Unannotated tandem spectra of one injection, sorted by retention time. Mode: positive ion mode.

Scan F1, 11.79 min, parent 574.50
571.2321 (12), 569.2994 (15), 562.2706 (19), 561.2749 (22), 560.2130 (12), 558.3287 (14), 557.2401 (13), 556.2507 (22), 555.2495 (30), 554.2512 (100), 551.2102 (24), 538.2504 (14), 536.2404 (22), 518.2314 (15), 429.2330 (13), 362.2317 (11), 343.1629 (14), 277.1053 (12)

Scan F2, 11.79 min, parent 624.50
619.2755 (10), 613.3190 (9), 612.1776 (17), 611.1851 (20), 610.1791 (34), 609.3284 (17), 608.3483 (12), 607.3354 (10), 606.3329 (39), 605.3307 (100), 603.3127 (26), 480.2462 (10), 415.2981 (9), 414.2981 (24), 358.1837 (16), 357.1806 (47), 355.0679 (17), 345.1152 (11)

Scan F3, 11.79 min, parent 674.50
671.2806 (30), 665.2521 (62), 663.2878 (36), 647.2302 (42), 630.2441 (33), 629.2232 (90), 587.2147 (44), 547.2172 (51), 530.2247 (32), 529.2107 (86), 511.1955 (44), 479.1643 (59), 465.2863 (29), 464.2817 (100), 461.1562 (74), 333.1441 (57), 317.1203 (29), 315.0974 (40)

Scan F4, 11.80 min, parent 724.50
722.2131 (41), 721.2113 (100), 719.2316 (12), 711.3602 (12), 710.2574 (9), 709.2584 (18), 706.2381 (12), 705.3520 (7), 705.2331 (23), 704.3827 (8), 703.2079 (10), 517.1198 (18), 516.1109 (15), 515.1074 (45), 499.1219 (11), 385.1183 (15), 369.1451 (12), 311.0157 (17)

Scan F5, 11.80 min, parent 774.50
770.3275 (20), 766.2693 (30), 766.1113 (22), 765.1280 (19), 764.1213 (35), 762.4908 (17), 762.2650 (25), 761.3679 (20), 761.2323 (26), 760.2137 (34), 759.3703 (17), 759.2136 (23), 758.1938 (41), 757.3841 (25), 755.3688 (100), 754.3772 (57), 753.3386 (29), 710.3653 (19)

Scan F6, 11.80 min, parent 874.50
866.5280 (34), 863.2535 (23), 862.3082 (23), 860.9492 (24), 859.2723 (25), 858.9738 (22), 857.4288 (21), 856.4536 (37), 855.3220 (32), 853.4359 (22), 853.2108 (31), 852.5571 (20), 851.3890 (25), 840.2242 (26), 579.5417 (21), 577.5150 (26), 292.1029 (51), 274.0924 (100)

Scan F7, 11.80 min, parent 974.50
972.4662 (30), 971.4988 (25), 965.5433 (29), 960.2325 (26), 960.1047 (28), 959.9545 (35), 959.8066 (51), 959.6674 (26), 954.6589 (22), 954.3770 (34), 954.2430 (56), 954.0870 (58), 953.9494 (95), 953.8011 (48), 953.6550 (31), 292.1021 (53), 274.0940 (100), 204.0885 (27)

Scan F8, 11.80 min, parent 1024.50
1021.9783 (41), 1021.4208 (45), 1020.1374 (47), 1017.0211 (56), 1016.5571 (77), 1015.4719 (97), 1015.0972 (43), 1014.5288 (45), 1012.5704 (43), 1011.4301 (41), 1010.7844 (71), 1002.1902 (72), 1001.6077 (55), 1001.4626 (52), 343.2072 (70), 292.1001 (73), 274.0910 (100), 204.0892 (51)

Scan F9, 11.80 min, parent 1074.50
1072.9031 (18), 1072.7394 (19), 1072.5745 (14), 1066.5393 (16), 1057.8214 (16), 1057.2954 (25), 1057.0614 (24), 1056.7961 (23), 1056.5358 (22), 1053.0447 (18), 1052.5193 (17), 1052.3964 (20), 1052.2899 (16), 1052.1819 (15), 1052.0629 (20), 292.1025 (46), 274.0925 (100), 204.0858 (24)

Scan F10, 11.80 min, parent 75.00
72.0447 (5), 69.0443 (12), 61.0384 (13), 60.2027 (4), 60.0486 (13), 59.0490 (100), 58.0645 (7), 53.0005 (10)

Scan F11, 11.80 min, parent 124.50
121.0946 (15), 121.0299 (24), 119.0886 (12), 118.0858 (100), 114.0900 (17), 108.0806 (22), 93.0612 (14), 91.0544 (13), 77.0397 (10), 73.0640 (18), 72.0796 (14), 70.0652 (13), 69.0704 (9), 65.0391 (24), 59.0727 (23), 59.0494 (32), 58.0657 (60), 55.0555 (17)

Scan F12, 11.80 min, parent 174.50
163.0399 (30), 162.1120 (34), 158.1528 (15), 158.0982 (21), 153.0821 (16), 149.0233 (43), 142.9925 (100), 135.0433 (18), 121.0695 (15), 121.0303 (19), 114.9611 (89), 107.0483 (17), 105.0676 (17), 96.9523 (44), 91.0545 (22), 84.9605 (20), 77.0400 (22), 73.0643 (25)

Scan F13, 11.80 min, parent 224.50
217.1078 (30), 207.1656 (33), 205.1605 (72), 205.1222 (44), 195.1037 (21), 177.1304 (24), 167.0726 (54), 165.0555 (22), 163.1131 (58), 161.0981 (20), 159.0670 (30), 149.0253 (100), 145.1006 (40), 131.0885 (31), 125.0613 (34), 121.0647 (53), 93.0718 (31), 91.0551 (27)

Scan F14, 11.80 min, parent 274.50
265.1411 (6), 263.1256 (10), 255.1206 (7), 249.1119 (9), 237.1119 (18), 225.0758 (6), 221.1168 (8), 207.1002 (16), 205.0874 (7), 196.1061 (6), 195.1012 (57), 191.1062 (7), 179.0702 (10), 177.0889 (9), 167.0704 (6), 150.0269 (9), 149.0230 (100), 135.0792 (15)

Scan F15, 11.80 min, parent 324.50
316.1349 (32), 315.1329 (100), 302.2299 (28), 301.1525 (19), 297.1227 (17), 287.1350 (25), 284.1093 (22), 283.1074 (79), 269.1257 (15), 256.1134 (16), 255.1129 (49), 241.0979 (59), 240.0897 (16), 227.1175 (24), 226.0737 (16), 216.1211 (16), 215.1180 (75), 212.0966 (15)

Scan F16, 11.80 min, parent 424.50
421.2563 (10), 419.1842 (11), 416.1791 (10), 415.3013 (24), 415.2140 (10), 414.2981 (100), 412.2565 (11), 411.2436 (10), 409.1994 (13), 406.1377 (11), 403.1815 (14), 400.1747 (10), 339.2690 (13), 321.2589 (16), 295.1024 (11), 237.1502 (24), 185.1172 (9), 133.0964 (10)

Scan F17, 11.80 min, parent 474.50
471.1363 (20), 466.3209 (30), 464.2801 (29), 464.2197 (19), 463.2624 (35), 462.2674 (100), 446.1141 (21), 445.1234 (35), 430.2920 (58), 429.0861 (51), 359.1649 (25), 343.0159 (20), 342.0163 (24), 341.0173 (87), 337.2519 (46), 229.1468 (26), 207.0342 (19), 147.0649 (26)

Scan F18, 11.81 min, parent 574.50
569.2934 (17), 563.3538 (13), 563.2762 (13), 562.2561 (14), 561.2607 (15), 561.2065 (12), 560.2013 (16), 559.2535 (15), 557.2715 (15), 556.2563 (17), 555.2518 (48), 554.2484 (100), 553.2271 (14), 551.2123 (16), 538.2876 (14), 536.2368 (14), 470.2592 (14), 417.1635 (12)

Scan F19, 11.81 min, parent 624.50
619.2752 (10), 618.3523 (10), 613.3025 (11), 612.1895 (14), 611.1870 (25), 610.1808 (38), 609.3203 (18), 608.3461 (14), 607.3290 (16), 606.3361 (49), 605.3325 (100), 604.3182 (16), 603.3196 (34), 414.3020 (35), 358.1857 (20), 357.1808 (49), 355.0706 (27), 345.1220 (12)

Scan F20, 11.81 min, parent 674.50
672.3610 (35), 665.2477 (77), 663.2890 (54), 661.2616 (38), 657.2305 (32), 653.3229 (35), 647.2427 (49), 630.2202 (44), 629.2248 (100), 547.2197 (54), 530.2109 (33), 529.2088 (77), 511.2012 (49), 479.1655 (48), 464.2781 (90), 461.1577 (78), 333.1443 (72), 315.0991 (72)

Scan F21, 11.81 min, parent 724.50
722.2183 (43), 721.2152 (100), 719.2339 (10), 715.3094 (9), 711.3582 (10), 710.2580 (11), 709.2504 (17), 706.2432 (12), 705.2361 (23), 703.2808 (8), 703.2021 (8), 518.1243 (8), 517.1115 (25), 516.1112 (13), 515.1068 (46), 499.1228 (10), 385.1156 (21), 311.0160 (15)

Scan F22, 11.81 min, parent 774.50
771.6830 (27), 769.8842 (28), 768.4412 (25), 768.2388 (30), 766.1194 (33), 764.1031 (27), 761.2123 (30), 760.1929 (28), 759.2191 (38), 758.2164 (56), 757.3608 (30), 756.3848 (43), 756.1632 (24), 755.3797 (100), 754.3819 (90), 751.3015 (47), 751.1879 (24), 743.4064 (24)

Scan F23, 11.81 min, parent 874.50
872.4720 (29), 868.5354 (41), 867.5189 (44), 867.4451 (32), 866.5072 (77), 865.4296 (39), 863.4757 (36), 857.3979 (48), 856.4702 (32), 855.3453 (29), 852.3624 (52), 851.3326 (36), 851.1176 (31), 820.3939 (38), 593.2153 (32), 292.1013 (30), 274.0937 (100), 204.0887 (36)

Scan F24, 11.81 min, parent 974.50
965.6682 (26), 960.2327 (28), 960.0911 (44), 959.9480 (42), 959.8035 (42), 959.6620 (40), 959.5123 (28), 954.5157 (32), 954.3793 (35), 954.2288 (70), 954.0897 (91), 953.9456 (90), 953.8007 (82), 953.6530 (45), 951.5082 (25), 292.1028 (48), 274.0921 (100), 204.0880 (26)

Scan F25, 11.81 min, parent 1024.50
1022.1911 (47), 1021.5043 (43), 1020.2716 (47), 1019.4701 (52), 1017.9394 (65), 1015.5463 (41), 1012.1741 (45), 1010.3368 (58), 1006.4758 (48), 1005.7735 (56), 1002.4142 (45), 1002.2739 (43), 1002.0857 (48), 992.3358 (46), 343.2081 (75), 292.1019 (54), 274.0927 (100), 204.0857 (44)

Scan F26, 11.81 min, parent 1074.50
1072.9169 (19), 1072.7445 (23), 1072.4369 (17), 1066.7887 (16), 1066.5231 (18), 1061.4109 (19), 1058.3025 (17), 1057.3087 (20), 1057.0358 (24), 1056.7896 (33), 1056.5260 (26), 1052.5093 (20), 1052.3988 (16), 1052.2893 (16), 1052.1699 (20), 292.1020 (57), 274.0897 (100), 204.0857 (28)

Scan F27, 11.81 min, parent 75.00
72.0785 (6), 70.0650 (10), 69.0445 (23), 61.0398 (17), 60.0787 (10), 60.0496 (17), 59.0483 (100), 53.0381 (14), 53.0013 (12)

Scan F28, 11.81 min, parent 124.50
122.0992 (14), 121.0323 (11), 119.0806 (8), 118.0876 (100), 114.0941 (14), 113.0577 (9), 108.0842 (9), 107.0719 (12), 100.0762 (10), 93.0691 (13), 86.1004 (9), 77.0384 (10), 73.0648 (34), 72.0820 (24), 65.0396 (20), 59.0744 (12), 59.0492 (49), 58.0659 (31)

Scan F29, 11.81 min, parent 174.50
171.0265 (21), 170.0947 (19), 163.0426 (20), 162.1134 (27), 160.0906 (19), 159.0666 (19), 151.1092 (17), 149.0238 (42), 142.9936 (100), 136.0912 (16), 135.0903 (22), 135.0466 (21), 120.0799 (17), 116.0651 (18), 114.9621 (77), 96.9504 (27), 93.0688 (22), 91.0546 (23)

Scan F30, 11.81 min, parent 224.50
220.1797 (40), 219.1738 (27), 217.1029 (31), 211.1342 (22), 205.1577 (100), 205.1215 (47), 203.0586 (21), 177.1278 (26), 167.0707 (48), 165.0540 (31), 163.1131 (66), 159.0651 (42), 149.0228 (81), 145.1007 (56), 133.0998 (23), 129.0672 (21), 121.0646 (57), 91.0529 (26)

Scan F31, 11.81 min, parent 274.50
265.1428 (5), 263.1284 (9), 255.1208 (5), 249.1091 (7), 237.1102 (16), 223.1308 (5), 221.1160 (9), 207.0999 (14), 205.0854 (5), 196.1033 (8), 195.1005 (48), 191.1068 (5), 179.0686 (9), 167.0685 (5), 150.0262 (9), 149.0221 (100), 135.0785 (13), 121.0273 (5)

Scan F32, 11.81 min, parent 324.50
316.1311 (28), 315.1328 (100), 302.2308 (27), 301.1530 (26), 299.1375 (16), 297.1208 (20), 287.1394 (23), 284.1092 (19), 283.1070 (83), 269.1283 (19), 256.1146 (17), 255.1125 (63), 241.0988 (71), 229.0967 (17), 227.1185 (35), 216.1204 (20), 215.1181 (89), 213.1037 (18)

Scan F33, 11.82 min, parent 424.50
421.2251 (12), 416.2224 (12), 415.3056 (34), 415.2185 (15), 414.2972 (100), 412.2845 (21), 410.2201 (11), 409.1875 (23), 401.1481 (20), 378.1607 (15), 355.2586 (12), 339.2703 (16), 337.2469 (20), 238.1519 (14), 237.1470 (74), 221.0828 (11), 185.1220 (12), 159.1163 (14)

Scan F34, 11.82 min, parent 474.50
470.2695 (18), 469.1450 (24), 466.3134 (42), 464.2815 (31), 464.2181 (21), 463.2654 (41), 462.2667 (100), 448.3037 (28), 446.1203 (20), 445.1197 (31), 431.2960 (22), 430.2928 (80), 429.0890 (27), 413.2800 (16), 412.2817 (32), 359.1591 (23), 341.0160 (37), 337.2508 (41)

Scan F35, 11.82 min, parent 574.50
572.3625 (11), 571.4122 (11), 570.2626 (11), 563.2795 (17), 562.2826 (17), 562.1647 (14), 561.2739 (24), 561.1970 (11), 560.2773 (14), 560.2179 (15), 559.1714 (10), 556.2570 (19), 555.2623 (32), 554.2593 (100), 551.2283 (12), 551.1792 (12), 536.2390 (18), 429.2442 (12)

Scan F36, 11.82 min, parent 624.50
619.2802 (11), 612.3396 (10), 612.1849 (29), 611.1868 (27), 610.1818 (44), 609.3315 (20), 608.3375 (11), 607.3286 (15), 606.3332 (46), 605.3336 (100), 604.3208 (15), 603.3070 (35), 481.2566 (10), 414.2980 (32), 358.1804 (14), 357.1799 (40), 357.0760 (10), 355.0700 (27)

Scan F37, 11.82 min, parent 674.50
671.2086 (30), 667.3183 (26), 666.2516 (31), 665.2458 (46), 657.2552 (33), 653.2690 (40), 647.2321 (46), 630.2182 (25), 629.2169 (98), 547.2129 (49), 529.2078 (69), 511.2028 (45), 479.1565 (48), 465.2885 (29), 464.2818 (100), 461.1547 (62), 333.1452 (55), 315.1002 (48)

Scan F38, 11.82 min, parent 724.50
722.2091 (57), 721.2115 (100), 719.2198 (8), 711.3554 (7), 710.2485 (8), 709.2477 (19), 707.2314 (11), 706.2460 (10), 705.2188 (22), 704.2131 (7), 703.1983 (11), 517.1132 (24), 516.1049 (12), 515.1031 (51), 501.1312 (7), 499.1205 (14), 385.1111 (11), 311.0140 (18)

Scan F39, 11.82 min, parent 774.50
770.3937 (25), 769.4202 (29), 766.1020 (26), 765.2587 (20), 765.0478 (22), 764.1135 (59), 762.3708 (23), 761.4201 (51), 760.3170 (25), 759.2045 (50), 758.2070 (60), 757.3621 (37), 756.3879 (42), 755.3831 (100), 754.3741 (92), 752.2900 (28), 751.2933 (27), 629.2743 (25)

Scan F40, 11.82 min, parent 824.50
822.5046 (100), 822.2472 (62), 821.2621 (79), 818.4410 (50), 816.1315 (35), 815.4461 (49), 815.3293 (48), 815.2261 (43), 814.3939 (49), 813.3982 (37), 810.1901 (48), 810.0687 (40), 809.9412 (38), 806.4599 (36), 803.3667 (39), 343.2108 (62), 274.0937 (39)

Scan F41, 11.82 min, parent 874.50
871.7652 (29), 871.5772 (26), 868.5853 (27), 865.3732 (39), 861.4480 (34), 861.2079 (39), 860.4913 (33), 860.3405 (26), 858.4656 (29), 857.5706 (30), 857.4058 (25), 856.0352 (35), 855.2002 (43), 854.4196 (32), 854.1036 (28), 852.8010 (32), 292.0992 (38), 274.0920 (100)

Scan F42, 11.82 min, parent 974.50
971.5180 (29), 966.1016 (24), 965.8112 (24), 960.2313 (36), 960.0981 (48), 959.9456 (31), 959.8034 (50), 959.6568 (58), 959.5297 (31), 954.5272 (47), 954.3709 (62), 954.2278 (58), 954.0878 (86), 953.9449 (94), 953.8018 (64), 953.6562 (40), 292.1013 (48), 274.0902 (100)

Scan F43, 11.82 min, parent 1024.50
1021.8408 (42), 1021.4507 (37), 1018.4063 (39), 1016.0496 (54), 1015.8109 (45), 1015.4951 (100), 1012.4266 (62), 1009.5872 (35), 1009.2606 (39), 1007.3969 (64), 1001.9821 (42), 1001.4781 (39), 989.1664 (34), 951.5337 (38), 343.2053 (35), 292.0981 (50), 274.0884 (73), 204.0878 (45)

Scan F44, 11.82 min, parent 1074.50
1072.9128 (16), 1072.7322 (19), 1072.5768 (16), 1065.0284 (19), 1064.5153 (18), 1062.0607 (17), 1057.5400 (21), 1057.2833 (22), 1056.8273 (21), 1056.5208 (31), 1052.7714 (16), 1052.5137 (19), 1052.3954 (27), 1052.2881 (21), 1051.9438 (19), 292.0999 (55), 274.0907 (100), 204.0860 (23)

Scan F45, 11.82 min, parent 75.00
72.0447 (5), 70.0597 (9), 69.0419 (22), 65.0389 (6), 61.0279 (9), 60.0804 (10), 60.0494 (8), 59.0485 (100), 58.0633 (4), 53.0008 (12)

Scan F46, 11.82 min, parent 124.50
122.0954 (8), 121.0312 (25), 119.0902 (11), 118.0877 (100), 109.0092 (8), 108.0595 (12), 107.0763 (10), 105.0642 (9), 91.0550 (17), 77.0401 (10), 73.0662 (14), 72.0823 (8), 67.0528 (9), 65.0388 (29), 59.0730 (21), 59.0502 (29), 58.0655 (67), 53.0377 (8)

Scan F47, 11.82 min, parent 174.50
172.1117 (24), 171.0229 (40), 170.0929 (31), 169.1286 (25), 163.0396 (23), 162.1089 (38), 152.1406 (29), 151.1091 (26), 149.0208 (57), 142.9927 (100), 135.1055 (25), 135.0445 (29), 133.0647 (23), 121.0621 (35), 114.9604 (98), 96.9507 (26), 91.0546 (24), 84.9578 (31)

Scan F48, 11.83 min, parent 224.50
220.1802 (44), 219.1727 (30), 213.1218 (28), 205.1575 (87), 205.1240 (43), 203.0625 (30), 195.1378 (27), 195.1020 (41), 177.1275 (27), 167.0711 (66), 163.1132 (89), 159.0668 (28), 149.0219 (100), 145.0994 (51), 129.0680 (30), 125.0595 (37), 121.0641 (78), 91.0540 (27)

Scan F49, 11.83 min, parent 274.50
265.1408 (5), 263.1285 (7), 255.1201 (6), 253.1508 (5), 249.1126 (6), 237.1146 (11), 223.1374 (4), 207.1031 (9), 205.0860 (6), 196.1042 (5), 195.1017 (32), 179.0686 (5), 177.0923 (5), 165.0914 (4), 150.0253 (7), 149.0231 (100), 135.0802 (14), 121.0270 (5)

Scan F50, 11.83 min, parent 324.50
316.1374 (32), 315.1356 (94), 302.2333 (28), 301.1559 (16), 297.1251 (21), 287.1398 (26), 285.1196 (15), 284.1117 (20), 283.1084 (87), 269.1300 (24), 256.1122 (18), 255.1137 (54), 241.0980 (63), 227.1192 (36), 216.1219 (16), 215.1185 (100), 213.1027 (16), 187.1217 (16)

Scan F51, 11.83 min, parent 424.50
415.3045 (21), 415.1942 (18), 414.3028 (89), 413.2858 (16), 413.1718 (12), 412.2786 (44), 409.1780 (19), 405.2070 (12), 401.2307 (12), 401.1607 (22), 357.1566 (15), 339.2705 (19), 337.2495 (28), 321.2529 (12), 319.2370 (15), 238.1542 (13), 237.1486 (100), 185.1247 (15)

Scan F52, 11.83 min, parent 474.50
469.1462 (29), 467.3212 (19), 466.3145 (62), 464.2893 (24), 463.2661 (30), 462.2658 (82), 448.3033 (49), 445.1207 (32), 431.2966 (29), 430.2956 (100), 429.0866 (17), 412.2819 (33), 359.1566 (17), 341.0179 (26), 338.2526 (17), 337.2513 (43), 319.2410 (20), 221.0850 (16)

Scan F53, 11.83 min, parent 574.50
571.2379 (19), 569.2938 (33), 568.2775 (18), 567.2648 (20), 564.3673 (17), 563.2060 (19), 562.2958 (17), 561.4940 (19), 561.2905 (27), 560.2433 (38), 557.2621 (41), 556.2562 (29), 555.2699 (76), 554.2570 (100), 551.3091 (28), 536.2411 (19), 521.3026 (17), 518.2339 (17)

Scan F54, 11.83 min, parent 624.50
620.3027 (11), 619.2715 (13), 617.2796 (12), 616.3531 (11), 612.1827 (26), 611.1915 (33), 610.1854 (41), 609.3304 (17), 606.3381 (51), 605.3359 (100), 604.3235 (17), 603.3144 (36), 415.3057 (14), 414.2999 (40), 358.1881 (15), 357.1846 (48), 355.0720 (28), 303.1737 (15)

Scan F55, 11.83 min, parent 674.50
667.3262 (28), 665.3231 (28), 665.2541 (47), 663.2454 (27), 653.2724 (28), 647.2322 (35), 630.2274 (27), 629.2233 (95), 587.2103 (29), 547.2184 (39), 529.2059 (76), 511.1901 (50), 479.1647 (40), 464.2795 (100), 461.1543 (77), 443.1452 (27), 333.1447 (61), 315.0944 (52)

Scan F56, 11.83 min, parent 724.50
722.2043 (45), 721.2132 (100), 719.2286 (14), 718.3649 (11), 714.2366 (8), 711.3439 (12), 710.2552 (8), 709.2507 (21), 706.2281 (9), 705.2280 (31), 703.2180 (9), 517.1134 (23), 516.1108 (14), 515.1048 (46), 501.1333 (11), 499.1150 (13), 385.1139 (12), 311.0148 (18)

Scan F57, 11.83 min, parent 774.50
772.4523 (31), 772.2556 (31), 771.3875 (62), 767.1090 (34), 765.3707 (33), 765.1198 (35), 761.4152 (72), 761.2102 (47), 760.1917 (54), 759.3658 (48), 758.2785 (32), 758.1843 (49), 757.3705 (51), 756.3928 (51), 755.3877 (100), 755.2585 (32), 754.3905 (83), 751.3088 (37)

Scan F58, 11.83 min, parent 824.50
822.5030 (100), 822.2732 (64), 821.2635 (71), 820.5674 (49), 818.0429 (50), 816.2404 (76), 815.4521 (66), 815.3273 (54), 815.1867 (49), 811.3887 (60), 810.4457 (66), 805.4470 (52), 804.9465 (49), 802.4299 (50), 504.2705 (49), 488.2944 (60), 343.2041 (55), 274.0933 (65)

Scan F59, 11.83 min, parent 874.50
870.3831 (34), 866.5474 (66), 864.4139 (41), 861.4472 (47), 861.1188 (36), 859.3934 (59), 857.4041 (37), 855.4293 (70), 853.4469 (39), 839.5127 (32), 603.5307 (37), 578.5208 (46), 577.5109 (100), 551.4973 (42), 292.1046 (53), 275.0959 (36), 274.0927 (97), 204.0873 (46)

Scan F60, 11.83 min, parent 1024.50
1021.1100 (52), 1019.8557 (66), 1018.5145 (43), 1016.3862 (59), 1015.5182 (63), 1015.4061 (43), 1014.4471 (38), 1012.5190 (64), 1011.3504 (49), 1009.5888 (62), 1008.2515 (39), 1006.2741 (66), 1005.5544 (54), 1005.3956 (39), 1001.4411 (39), 292.1050 (41), 274.0941 (100), 204.0881 (42)

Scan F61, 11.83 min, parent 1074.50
1072.9197 (23), 1072.7579 (20), 1066.5276 (19), 1065.5184 (16), 1061.7847 (15), 1057.5593 (20), 1057.0513 (18), 1056.8313 (18), 1056.7471 (16), 1056.5490 (27), 1056.2844 (18), 1054.5359 (16), 1052.2913 (16), 1052.1770 (17), 1052.0701 (15), 292.1074 (53), 274.0948 (100), 204.0885 (30)

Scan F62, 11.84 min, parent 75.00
73.0617 (9), 72.0784 (5), 72.0403 (8), 70.0629 (10), 69.0466 (20), 60.0792 (6), 60.0469 (4), 59.0488 (100), 58.0289 (4), 53.0368 (7), 53.0024 (12)

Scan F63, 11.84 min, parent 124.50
122.0945 (10), 121.0948 (12), 121.0300 (17), 118.0854 (100), 114.0617 (13), 111.0872 (11), 109.0082 (16), 106.0654 (10), 93.0573 (10), 91.0533 (13), 79.0539 (19), 73.0654 (29), 72.0817 (17), 70.0643 (19), 65.0372 (21), 59.0722 (18), 59.0489 (49), 58.0642 (56)

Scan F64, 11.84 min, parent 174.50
171.0203 (21), 170.0942 (23), 167.1032 (19), 166.0874 (17), 163.1165 (19), 162.1147 (33), 161.0852 (21), 149.0221 (54), 142.9909 (79), 135.1017 (17), 135.0423 (19), 129.0684 (17), 123.0753 (16), 121.0634 (20), 120.0785 (16), 114.9606 (100), 111.0767 (18), 96.9489 (26)

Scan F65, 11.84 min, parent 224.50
220.1826 (30), 217.1112 (30), 211.1360 (32), 207.1693 (26), 206.1602 (32), 205.1596 (100), 205.1263 (51), 195.1353 (35), 177.1301 (31), 167.0710 (48), 163.1135 (65), 159.0655 (26), 149.0235 (90), 145.1021 (46), 129.0665 (26), 125.0613 (34), 121.0650 (64), 93.0706 (41)

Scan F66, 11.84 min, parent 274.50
263.1288 (5), 255.1301 (7), 249.1163 (5), 239.1249 (4), 237.1117 (6), 225.0954 (5), 207.1010 (11), 205.0883 (4), 196.1050 (5), 195.1021 (27), 191.1021 (5), 179.0704 (7), 167.0713 (4), 165.0910 (5), 150.0281 (11), 149.0240 (100), 135.0806 (11), 121.0291 (7)

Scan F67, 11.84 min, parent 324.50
316.1381 (25), 315.1357 (100), 302.2352 (25), 301.1556 (18), 299.1406 (17), 287.1402 (15), 283.1107 (63), 269.1312 (20), 255.1147 (52), 241.0991 (60), 240.0890 (21), 227.1194 (30), 226.0753 (18), 216.1221 (17), 215.1192 (97), 213.1032 (16), 212.0975 (16), 187.1233 (17)

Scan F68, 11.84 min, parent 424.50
421.1804 (13), 415.3077 (24), 414.3006 (70), 412.2828 (30), 409.1785 (20), 401.1498 (15), 369.1040 (14), 358.1632 (10), 357.1581 (16), 355.2634 (16), 339.2701 (17), 337.2553 (14), 319.2384 (10), 239.1658 (13), 238.1526 (19), 237.1493 (100), 195.1387 (10), 185.1164 (10)

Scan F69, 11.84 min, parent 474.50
469.1490 (15), 467.3237 (14), 466.3170 (53), 464.2895 (11), 463.2693 (11), 462.2629 (22), 449.3098 (11), 448.3073 (36), 446.1169 (12), 445.1183 (14), 431.2977 (30), 430.2972 (100), 429.0891 (15), 412.2841 (30), 355.2629 (14), 341.0151 (28), 337.2545 (28), 319.2412 (13)

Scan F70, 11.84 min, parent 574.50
571.2594 (26), 569.3051 (21), 568.2606 (18), 565.2223 (24), 564.2499 (22), 563.2726 (31), 562.2831 (21), 561.3729 (22), 560.2739 (22), 559.2592 (20), 557.2616 (30), 556.2537 (41), 555.2558 (43), 554.2529 (100), 553.2250 (24), 552.2220 (34), 551.5143 (21), 518.2285 (18)

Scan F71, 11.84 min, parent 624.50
615.2565 (14), 614.3292 (12), 612.3571 (12), 612.1848 (27), 611.1750 (45), 610.1827 (58), 609.3273 (17), 608.3534 (17), 606.3406 (41), 605.3326 (100), 603.3173 (29), 415.3020 (15), 414.2993 (42), 357.1830 (50), 356.0708 (23), 355.0677 (48), 303.1696 (14), 221.0829 (12)

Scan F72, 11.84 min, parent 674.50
671.2258 (36), 665.2743 (65), 657.2326 (39), 653.3050 (42), 647.2321 (53), 629.2286 (100), 587.2185 (31), 547.2167 (60), 530.2054 (33), 529.2048 (80), 511.1997 (36), 479.1649 (53), 465.2802 (34), 464.2846 (96), 461.1552 (72), 333.1467 (56), 317.1097 (32), 315.0990 (34)

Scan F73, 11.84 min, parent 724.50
722.2145 (51), 721.2153 (100), 719.2421 (9), 718.2641 (7), 715.2127 (7), 711.3421 (14), 710.2558 (13), 709.2549 (26), 706.2423 (11), 705.2367 (17), 703.2039 (10), 517.1231 (21), 516.1170 (13), 515.1036 (49), 501.1316 (7), 499.1306 (8), 385.1145 (10), 311.0144 (17)

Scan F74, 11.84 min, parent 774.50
772.4360 (28), 768.2735 (21), 767.6229 (31), 766.1102 (38), 764.6379 (22), 764.1165 (24), 762.2231 (32), 760.1978 (47), 759.4200 (29), 759.2275 (63), 758.2041 (86), 756.3997 (50), 755.3771 (100), 754.3919 (57), 752.3309 (27), 751.6611 (29), 751.3832 (23), 751.1928 (27)

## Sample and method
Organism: Homo sapiens
Instrument: TripleTOF 5600+
Clinical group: NASH with hepatocellular carcinoma
Method: SWATH positive mode
Material: serum
Study: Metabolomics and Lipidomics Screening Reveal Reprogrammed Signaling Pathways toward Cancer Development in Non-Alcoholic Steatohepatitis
